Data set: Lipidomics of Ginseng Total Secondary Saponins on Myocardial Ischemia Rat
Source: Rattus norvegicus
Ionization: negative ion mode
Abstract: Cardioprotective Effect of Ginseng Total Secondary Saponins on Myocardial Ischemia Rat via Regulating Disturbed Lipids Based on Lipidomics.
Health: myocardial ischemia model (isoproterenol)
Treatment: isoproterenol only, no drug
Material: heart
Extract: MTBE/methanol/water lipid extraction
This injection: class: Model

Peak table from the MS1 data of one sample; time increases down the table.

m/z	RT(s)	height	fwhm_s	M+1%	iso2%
828.569	516	2.1e3	42	-	-
536.299	516	1.7e3	5	-	-
426.788	516	1.6e3	20	-	-
1199.647	517	1.0e4	4	-	-
502.270	517	4.9e3	4	-	-
904.574	517	4.7e3	30	-	-
918.494	517	2.7e3	24	-	-
554.324	518	7.3e3	7	-	-
803.282	518	6.4e3	8	-	-
1099.612	518	5.6e3	5	65	-
939.642	518	4.7e3	22	-	-
625.316	518	3.8e3	7	-	-
871.271	518	3.0e3	10	-	-
684.297	518	2.9e3	7	-	-
600.340	518	1.2e3	5	-	-
567.270	519	6.6e3	8	36	-
1066.623	519	5.1e3	5	-	-
1106.690	519	2.4e3	5	-	-
627.409	519	2.1e3	24	-	-
466.294	521	1.2e4	9	28	-
504.310	521	9.6e3	7	29	-
620.354	521	8.4e3	7	29	-
905.578	521	2.8e3	16	-	-
849.564	521	2.4e3	16	-	-
599.198	521	6.8e2	7	-	-
534.281	522	9.2e3	7	-	-
991.602	522	5.2e3	5	-	-
485.283	522	4.9e3	5	-	-
1124.627	522	4.3e3	7	-	-
600.364	522	1.2e3	10	-	-
642.378	523	8.7e3	5	-	-
572.297	523	4.6e3	7	-	-
1053.619	523	2.9e3	7	-	-
614.268	524	1.3e4	7	31	-
791.490	524	7.7e3	25	29	-
682.256	524	4.8e3	8	-	-
1071.590	524	4.3e3	8	-	-
609.276	524	3.3e3	4	-	-
540.331	524	3.3e3	13	-	-
736.480	524	2.6e3	13	-	-
464.315	526	8.9e3	5	27	-
524.289	526	3.4e3	8	-	-
805.410	527	4.4e3	17	-	-
538.316	527	3.6e3	4	-	-
622.313	528	8.5e3	7	32	-
437.268	528	6.3e3	10	-	-
580.363	528	5.1e3	9	-	-
661.275	529	3.4e3	57	-	-
625.336	529	3.1e3	8	-	-
623.237	530	4.2e3	26	-	-
528.287	533	2.8e3	8	-	-
492.310	533	2.3e3	14	-	-
1091.730	534	6.2e3	4	-	-
638.356	534	2.8e3	4	-	-
618.378	536	5.5e3	7	-	-
554.326	537	1.3e4	5	-	-
579.292	537	1.1e4	7	-	-
811.533	537	3.7e3	4	-	-
764.536	538	4.9e3	8	-	-
435.288	538	4.3e3	4	-	-
1034.670	538	2.3e3	9	-	-
548.298	539	1.3e4	8	-	-
961.629	540	1.1e4	4	38	-
616.285	540	8.4e3	5	34	-
530.326	541	1.2e4	5	30	-
598.312	541	4.0e3	5	-	-
763.532	542	1.1e4	9	-	-
772.324	542	9.5e3	10	35	-
840.312	542	4.3e3	7	-	-
1053.689	542	3.1e3	6	-	-
587.239	542	1.7e3	17	-	-
477.267	542	1.7e3	9	-	-
653.339	543	5.8e3	10	-	-
738.536	545	6.1e3	10	-	-
626.320	545	4.8e3	7	-	-
586.355	545	4.5e3	10	-	-
946.639	545	3.7e3	4	-	-
636.374	545	1.4e3	8	-	-
567.809	545	1.3e3	5	-	-
545.863	546	7.8e3	5	-	-
698.319	546	7.2e3	8	-	-
652.323	546	5.8e3	8	49	-
569.382	546	4.9e3	7	-	-
612.352	546	4.5e3	7	-	-
612.387	546	3.7e3	6	-	-
568.730	546	2.5e3	5	57	-
568.132	546	2.3e3	5	101	-
568.081	546	2.0e3	9	-	-
568.746	546	1.8e3	4	-	-
567.889	546	1.6e3	4	-	-
644.393	547	5.7e3	5	-	-
1108.715	547	5.7e3	5	-	-
922.639	547	5.5e3	5	-	-
1081.695	547	3.9e3	6	-	-
1124.618	547	3.7e3	6	-	-
568.618	547	3.2e3	6	-	-
568.091	547	2.8e3	5	58	-
582.377	547	2.8e3	5	-	-
568.659	547	2.7e3	5	-	-
568.627	547	2.6e3	8	59	-
